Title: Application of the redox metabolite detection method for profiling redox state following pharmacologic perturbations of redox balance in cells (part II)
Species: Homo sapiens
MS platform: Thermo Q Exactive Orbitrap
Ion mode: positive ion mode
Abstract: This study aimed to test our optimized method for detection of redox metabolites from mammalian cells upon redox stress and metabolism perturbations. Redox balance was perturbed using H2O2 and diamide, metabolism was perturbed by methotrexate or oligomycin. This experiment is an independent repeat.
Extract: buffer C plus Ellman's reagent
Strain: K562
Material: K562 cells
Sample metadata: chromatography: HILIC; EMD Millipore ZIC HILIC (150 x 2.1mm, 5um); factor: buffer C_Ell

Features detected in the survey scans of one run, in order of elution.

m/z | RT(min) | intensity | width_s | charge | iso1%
532.384 | 11.87 | 4.7e4 | 31 | - | -
147.113 | 11.90 | 2.9e5 | 13 | - | -
590.089 | 11.90 | 2.5e5 | 15 | 1 | 18
130.086 | 11.90 | 1.4e5 | 15 | - | -
298.187 | 11.90 | 1.4e5 | 13 | - | -
129.102 | 11.90 | 7.3e4 | 13 | - | -
169.133 | 11.90 | 5.8e4 | 48 | - | -
225.196 | 11.90 | 4.9e4 | 37 | - | -
285.069 | 11.94 | 1.1e5 | 13 | - | -
143.039 | 11.94 | 4.7e4 | 41 | - | -
271.053 | 11.98 | 1.2e5 | 13 | - | -
322.076 | 11.98 | 8.8e4 | 11 | - | -
528.923 | 11.98 | 6.8e4 | 11 | - | -
238.180 | 11.98 | 6.1e4 | 92 | - | -
172.133 | 11.98 | 5.9e4 | 68 | - | -
308.090 | 11.98 | 5.4e4 | 22 | - | -
245.076 | 12.01 | 8.3e5 | 15 | 1 | 11
604.922 | 12.01 | 2.7e5 | 15 | 1 | 19
620.898 | 12.01 | 1.4e5 | 24 | - | -
626.901 | 12.01 | 1.2e5 | 22 | - | -
540.933 | 12.01 | 9.9e4 | 20 | - | -
702.897 | 12.01 | 6.8e4 | 9 | - | -
724.873 | 12.01 | 6.3e4 | 22 | - | -
253.102 | 12.01 | 4.8e4 | 11 | - | -
547.971 | 12.05 | 6.2e5 | 17 | 1 | 24
563.948 | 12.05 | 3.0e5 | 20 | - | -
524.955 | 12.05 | 2.6e5 | 17 | 1 | 23
212.086 | 12.05 | 1.6e5 | 37 | - | -
522.921 | 12.05 | 1.6e5 | 22 | - | -
499.002 | 12.05 | 1.3e5 | 15 | - | -
212.105 | 12.05 | 1.2e5 | 17 | - | -
151.112 | 12.05 | 5.9e4 | 146 | - | -
227.175 | 12.05 | 5.4e4 | 17 | - | -
782.979 | 12.05 | 5.3e4 | 11 | - | -
223.063 | 12.05 | 4.6e4 | 11 | - | -
523.971 | 12.09 | 3.8e5 | 17 | 1 | 19
277.031 | 12.09 | 2.9e5 | 17 | - | -
322.089 | 12.09 | 2.8e5 | 15 | - | -
968.942 | 12.09 | 2.6e5 | 13 | 1 | 19
990.918 | 12.09 | 1.6e5 | 15 | 1 | 33
